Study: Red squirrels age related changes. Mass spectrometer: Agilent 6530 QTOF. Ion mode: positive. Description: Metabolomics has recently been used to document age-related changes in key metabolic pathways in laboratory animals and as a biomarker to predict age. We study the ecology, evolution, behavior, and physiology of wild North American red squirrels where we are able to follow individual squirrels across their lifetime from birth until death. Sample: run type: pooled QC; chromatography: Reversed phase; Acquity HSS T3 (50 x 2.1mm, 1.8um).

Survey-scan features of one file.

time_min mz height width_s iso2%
22.04 361.238 2.8e3 2 -
22.04 301.632 2.7e3 4 -
22.04 375.251 2.7e3 5 -
22.04 299.633 2.4e3 3 -
22.04 269.625 2.4e3 2 -
22.05 590.324 8.5e3 4 -
22.05 641.403 5.2e3 3 -
22.05 287.236 3.7e3 3 -
22.05 303.648 2.8e3 3 -
22.05 418.386 2.7e3 3 -
22.06 524.277 1.1e4 3 -
22.06 454.333 4.0e3 4 -
22.06 380.337 2.9e3 4 -
22.07 526.296 1.3e4 3 -
22.07 145.954 8.9e3 15 -
22.07 270.624 5.2e3 4 -
22.07 140.962 3.0e3 16 -
22.07 371.261 2.7e3 4 -
22.07 355.226 2.3e3 4 -
22.08 305.245 5.6e3 6 -
22.08 116.986 4.6e3 5 -
22.08 331.231 3.6e3 4 -
22.08 142.988 3.1e3 14 -
22.08 530.317 2.8e3 3 -
22.09 280.194 1.0e4 3 -
22.09 275.163 8.9e3 2 -
22.09 323.228 8.0e3 3 -
22.09 186.981 7.6e3 15 16
22.09 140.994 7.2e3 15 -
22.09 508.339 4.4e3 5 -
22.09 126.983 4.1e3 16 -
22.09 253.181 1.3e4 3 -
22.09 424.364 1.2e4 5 -
22.09 297.242 8.9e3 3 -
22.09 299.258 8.7e3 3 -
22.09 99.969 8.4e3 15 -
22.09 311.258 7.4e3 3 -
22.09 398.362 6.7e3 2 -
22.09 407.335 6.1e3 5 -
22.09 438.354 4.6e3 3 -
22.09 353.204 4.3e3 3 -
22.09 101.965 3.3e3 6 -
22.09 245.159 3.3e3 3 -
22.09 329.266 2.9e3 3 -
22.09 239.151 2.8e3 5 -
22.10 451.363 8.5e3 4 -
22.10 600.282 4.7e3 2 -
22.10 459.313 3.7e3 4 -
22.10 436.768 2.6e3 2 -
22.10 422.304 2.5e3 2 -
22.11 604.291 5.8e3 3 -
22.11 287.133 4.6e3 3 -
22.11 495.388 4.3e3 5 -
22.11 104.107 4.1e3 3 -
22.12 801.985 1.2e4 2 -
22.12 289.632 7.7e3 3 -
22.12 287.633 6.6e3 3 -
22.12 546.797 5.9e3 2 -
22.12 547.800 4.1e3 2 -
22.12 623.438 3.4e3 2 -
22.12 806.462 3.3e3 3 -
22.12 813.982 3.1e3 5 -
22.13 810.977 1.0e4 4 -
22.13 807.964 1.0e4 3 -
22.13 552.315 3.8e3 6 -
22.14 819.961 4.4e3 4 -
22.15 822.974 3.6e3 4 -
22.16 540.311 6.4e3 6 -
22.16 560.298 6.0e3 5 -
22.16 556.442 4.6e3 6 -
22.16 563.314 3.8e3 6 -
22.17 561.395 1.3e4 5 15
22.17 955.577 7.3e3 3 26
22.17 590.321 6.6e3 7 -
22.18 291.647 1.1e4 6 -
22.18 979.578 6.7e3 2 22
22.18 605.422 6.6e3 4 -
22.18 530.793 4.6e3 5 -
22.18 377.239 3.7e3 3 -
22.18 456.405 3.6e3 7 -
22.18 300.634 3.6e3 5 -
22.18 600.466 2.6e3 5 -
22.19 995.612 9.5e3 3 -
22.19 786.977 7.3e3 4 -
22.19 789.979 5.3e3 3 -
22.19 258.625 4.9e3 5 -
22.19 269.248 3.8e3 5 -
22.19 184.073 2.8e3 4 -
22.19 778.974 2.7e3 4 -
22.19 649.448 2.6e3 4 -
22.19 795.964 2.4e3 4 -
22.19 515.312 1.1e4 3 -
22.19 283.263 1.1e4 9 -
22.19 536.302 6.7e3 4 -
22.19 534.349 6.4e3 5 -
22.19 774.978 5.9e3 3 -
22.19 297.147 5.3e3 4 -
22.19 506.294 5.0e3 3 -
22.19 766.470 3.8e3 3 -
22.19 762.973 3.2e3 2 -
22.19 270.625 2.8e3 4 -
22.19 419.276 2.7e3 4 -
22.19 783.965 2.6e3 3 -
22.19 417.780 2.3e3 2 -
22.20 463.305 8.8e3 5 -
22.20 276.634 5.3e3 3 -
22.20 570.346 3.9e3 6 -
22.20 240.101 3.6e3 4 -
22.20 580.299 3.2e3 3 -
22.20 275.634 2.8e3 4 -
22.20 470.418 2.5e3 6 -
22.20 419.282 2.5e3 5 -
22.21 454.294 1.2e4 3 -
22.21 476.281 4.0e3 3 -
22.21 273.649 2.9e3 4 -
22.21 556.331 2.5e3 4 -
22.22 530.322 1.3e4 4 15
22.22 393.233 7.4e3 3 -
22.22 410.258 5.5e3 3 -
22.23 507.329 1.2e4 4 -
22.23 373.236 4.6e3 4 -
22.23 480.337 3.9e3 3 -
22.23 600.281 3.8e3 4 -
22.23 543.523 2.5e3 4 -
22.24 353.176 3.9e3 3 -
22.24 297.241 3.6e3 4 -
22.24 101.965 3.5e3 6 -
22.24 158.998 3.1e3 6 -
22.24 551.354 1.3e4 3 -
22.24 437.304 6.5e3 3 -
22.24 552.350 5.1e3 3 -
22.25 415.317 1.0e4 3 -
22.25 292.655 9.9e3 3 -
22.25 141.960 8.1e3 6 -
22.25 140.995 7.8e3 6 -
22.25 331.226 7.7e3 3 -
22.25 309.239 6.7e3 5 -
22.25 590.424 5.0e3 3 -
22.25 333.243 4.3e3 4 -
22.25 357.237 3.9e3 3 -
22.25 126.984 3.1e3 6 -
22.25 301.638 2.8e3 4 -
22.25 475.308 2.7e3 3 -
22.25 140.961 2.4e3 5 -
22.26 347.258 1.2e4 3 -
22.26 595.380 1.1e4 4 -
22.26 145.954 1.0e4 6 -
22.26 99.969 9.1e3 6 -
22.26 305.245 5.5e3 4 -
22.26 382.293 5.4e3 3 -
22.26 116.986 3.9e3 5 -
22.26 403.221 3.5e3 3 -
22.26 329.244 3.2e3 3 -
22.26 167.013 3.2e3 6 -
22.26 142.990 3.1e3 6 -
22.26 202.112 2.5e3 3 -
22.26 349.244 2.5e3 3 -
22.26 282.250 2.5e3 3 -
22.27 311.224 1.4e4 2 -
22.27 299.258 9.8e3 3 -
22.27 639.406 9.3e3 4 -
22.27 683.433 7.7e3 4 17
22.27 329.177 4.9e3 3 -
22.27 439.317 4.7e3 2 -
22.27 634.452 4.6e3 4 -
22.27 363.254 4.5e3 2 -
22.27 678.475 4.0e3 4 -
22.27 882.579 2.7e3 4 -
22.27 561.380 2.3e3 4 -
22.28 570.355 1.5e4 3 -
22.28 727.460 6.6e3 3 14
22.28 592.334 5.3e3 3 -
22.28 416.773 3.7e3 2 -
22.28 722.503 2.7e3 3 -
22.29 276.634 1.4e4 7 -
22.29 765.985 1.3e4 5 -
22.29 297.147 1.2e4 7 -
22.29 277.632 6.9e3 6 -
22.29 522.795 6.8e3 2 -
22.29 275.635 4.7e3 7 -
22.29 599.438 3.4e3 6 -
22.29 598.266 3.0e3 9 -
22.29 296.145 2.9e3 3 -
22.29 771.474 7.4e3 5 -
22.29 770.960 6.4e3 4 -
22.29 773.964 4.5e3 4 -
22.29 770.463 4.0e3 4 -
22.30 996.670 3.2e3 3 -
22.31 478.327 7.0e3 4 -
22.31 815.511 2.3e3 5 -
22.33 784.970 3.2e3 3 -
22.33 989.625 2.3e3 3 -
22.34 975.639 7.7e3 3 -
22.34 775.982 7.6e3 3 -
22.34 971.606 6.2e3 3 -
22.34 277.134 4.7e3 6 -
22.34 611.308 3.5e3 3 -
22.34 494.294 3.4e3 4 -
22.34 785.967 2.5e3 3 -
22.34 787.984 8.3e3 3 -
22.34 476.276 7.7e3 4 -
22.34 528.821 5.1e3 3 -
22.34 580.294 4.3e3 6 -
22.34 537.311 4.0e3 8 -
22.34 778.991 3.8e3 3 -
22.34 997.627 3.8e3 4 -
22.34 796.971 3.7e3 3 -
22.34 468.348 3.7e3 3 -
22.34 507.315 3.5e3 4 -
22.34 529.329 2.9e3 3 -
22.34 699.360 2.7e3 3 -
22.35 549.325 9.1e3 5 -
22.35 521.338 7.1e3 7 -
22.35 502.300 6.4e3 2 -
22.35 790.989 4.3e3 3 -
22.35 800.986 2.9e3 4 -
22.36 301.640 8.7e3 4 -
22.36 565.327 7.8e3 3 -
22.36 549.809 4.8e3 3 -
22.36 813.494 3.3e3 3 -
22.36 815.998 2.5e3 3 -
22.37 301.643 1.0e4 5 -
22.37 526.296 8.4e3 4 -
22.37 341.266 8.2e3 3 -
22.37 302.638 4.1e3 4 -
22.37 462.299 4.0e3 3 -
22.37 586.312 3.9e3 4 -
22.37 574.312 3.6e3 3 -
22.37 300.642 2.7e3 2 -
22.37 576.299 2.6e3 3 -
22.37 630.310 2.3e3 3 -
22.38 534.350 1.0e4 3 -
22.38 484.436 5.8e3 3 -
22.38 577.319 4.0e3 2 -
22.38 299.257 3.6e3 5 -
22.38 586.305 3.5e3 4 -
22.38 329.176 3.2e3 3 -
22.38 399.304 2.6e3 4 -
22.38 126.985 2.5e3 3 -
22.39 385.293 1.3e4 3 -
22.39 304.655 1.2e4 3 -
22.39 186.981 9.0e3 5 -
22.39 141.959 6.7e3 4 -
22.39 594.355 6.7e3 2 -
22.39 556.331 4.6e3 3 -
22.39 335.256 4.5e3 4 -
22.39 313.640 4.2e3 2 -
22.39 101.965 3.5e3 5 -
22.39 168.982 3.4e3 6 -
22.39 305.241 3.4e3 3 -
22.39 116.986 3.4e3 4 -
22.39 167.012 2.5e3 5 -
22.39 357.241 2.5e3 3 -
22.39 430.311 6.7e3 2 -
22.39 269.242 3.7e3 3 -
22.39 302.246 3.0e3 2 -
22.39 259.207 2.9e3 3 -
22.40 553.324 5.1e3 6 -
22.40 612.319 3.6e3 2 -
22.40 562.320 3.2e3 7 -
22.40 472.353 2.8e3 4 -
22.40 424.362 2.4e3 3 -
22.41 343.192 1.1e4 3 -
22.41 473.347 8.0e3 4 -
22.41 288.642 6.9e3 6 -
22.41 625.455 4.3e3 4 -
22.41 813.990 3.2e3 7 -
22.41 794.508 2.5e3 3 -
22.41 291.640 2.5e3 6 -
22.41 624.284 2.4e3 7 -
22.42 810.989 1.4e4 4 -
22.42 805.009 1.3e4 5 -
22.42 548.814 5.9e3 5 -
22.42 533.338 5.3e3 5 -
22.42 549.816 4.5e3 5 -
22.42 546.815 3.0e3 6 -
22.43 354.410 1.1e4 4 -
22.43 517.373 6.3e3 4 -
22.43 809.988 5.1e3 4 -
22.44 561.392 5.9e3 3 -
22.44 504.339 4.7e3 2 -
22.44 809.491 2.9e3 4 -
22.45 780.979 6.7e3 4 -
22.45 605.425 5.0e3 4 -
22.45 806.511 2.6e3 3 -
22.45 290.640 1.0e4 6 -
22.45 520.806 1.0e4 3 -
22.45 959.612 5.7e3 3 -
22.45 649.451 3.7e3 3 -
22.45 529.797 3.6e3 4 -
22.45 693.479 3.1e3 3 -
22.45 526.364 2.7e3 5 -
22.45 530.799 2.5e3 5 -
22.45 462.303 2.5e3 5 -
22.46 259.633 8.7e3 3 -
22.46 970.672 5.1e3 3 24
22.46 560.314 4.8e3 6 -
22.46 288.142 3.9e3 6 -
22.46 693.471 2.9e3 4 -
22.46 796.001 2.7e3 7 -
22.46 989.659 2.7e3 3 -
22.46 537.343 2.3e3 4 -
22.47 455.352 6.3e3 3 -
22.47 606.307 5.9e3 7 -
22.47 617.278 4.3e3 8 -
22.47 427.341 2.3e3 2 -
22.48 558.351 3.6e3 3 -
22.48 443.335 2.7e3 2 -
22.49 602.298 5.4e3 3 -
22.49 612.322 5.0e3 3 -
22.49 449.324 3.1e3 4 -
22.49 604.293 2.5e3 3 -
22.49 126.986 2.4e3 13 -
22.50 308.191 1.3e4 3 -
22.50 326.163 7.1e3 3 -
22.50 329.245 3.9e3 3 -
22.50 311.253 3.7e3 4 -
22.50 267.163 8.4e3 3 -
22.50 305.662 5.3e3 2 -
22.50 401.268 5.0e3 3 -
22.50 543.326 3.7e3 12 -
22.50 307.231 3.5e3 3 -
22.50 328.158 3.4e3 3 -
22.50 154.598 3.1e3 3 -
22.50 585.373 3.0e3 3 -
22.50 365.188 2.7e3 3 -
22.50 324.160 2.3e3 3 -
22.51 438.299 1.1e4 3 -
22.51 600.325 6.2e3 3 -
22.51 388.759 4.3e3 3 -
22.51 460.284 3.2e3 3 -
22.51 789.998 3.1e3 3 -
22.51 425.282 2.4e3 2 -
22.51 536.819 2.3e3 4 -
22.52 372.311 1.3e4 4 -
22.52 451.793 1.2e4 3 -
22.52 197.119 1.2e4 4 -
22.52 538.315 1.1e4 3 -
22.52 283.640 1.0e4 4 -
22.52 304.155 7.8e3 4 -
22.52 539.315 6.6e3 2 -
22.52 784.000 6.3e3 2 -
22.52 460.778 5.1e3 2 -
22.52 590.298 4.9e3 4 -
22.52 540.318 4.6e3 2 -
22.52 605.278 4.5e3 3 -
22.52 284.640 4.2e3 4 -
22.52 787.007 4.0e3 2 -
22.52 282.642 3.7e3 3 -
22.52 793.497 3.6e3 2 -
22.52 339.287 2.5e3 3 -
22.53 365.266 1.2e4 3 -
22.53 263.237 9.7e3 3 -
22.53 104.107 5.7e3 9 -
22.53 305.154 4.0e3 4 -
22.53 411.206 3.6e3 3 -
22.53 325.269 3.3e3 5 -
22.53 606.290 3.0e3 2 -
22.54 256.263 9.7e3 3 -
22.54 116.986 3.4e3 8 -
22.55 369.347 6.7e3 3 -
22.55 260.658 5.4e3 3 -
22.55 515.333 2.8e3 2 -
22.55 557.822 2.7e3 3 -
22.55 302.649 1.0e4 3 -
22.55 303.648 4.4e3 4 -
22.55 576.331 3.8e3 2 -
22.55 577.324 3.0e3 4 -
22.55 643.290 2.8e3 2 -
22.55 566.319 2.5e3 4 -
22.56 567.344 9.4e3 2 -
22.56 415.283 8.2e3 4 -
22.56 440.312 7.7e3 3 -
22.56 333.240 7.5e3 6 -
22.56 413.767 5.3e3 4 -
22.56 393.297 4.7e3 8 -
22.56 301.649 3.5e3 3 -
22.56 699.442 3.3e3 3 -
22.56 443.329 3.0e3 6 -
22.56 586.325 3.0e3 2 -
22.57 558.353 1.4e4 6 -
22.57 432.774 1.2e4 3 -
22.57 473.326 6.7e3 4 -
22.57 253.214 5.3e3 2 -
22.57 349.271 4.7e3 4 -
22.57 628.312 4.0e3 4 -
22.57 399.769 3.7e3 3 -
22.57 463.331 3.6e3 4 -
22.57 864.540 3.5e3 2 -
22.57 870.555 3.3e3 2 -
22.57 449.328 2.4e3 3 -
22.57 617.385 2.3e3 3 -
22.58 475.339 1.2e4 3 -
22.58 333.152 1.1e4 3 -
22.58 159.093 1.0e4 3 -
22.58 305.244 9.9e3 4 -
22.58 301.211 9.7e3 3 -
22.58 542.322 8.0e3 6 -
22.58 311.258 6.8e3 5 -
22.58 243.211 6.4e3 3 -
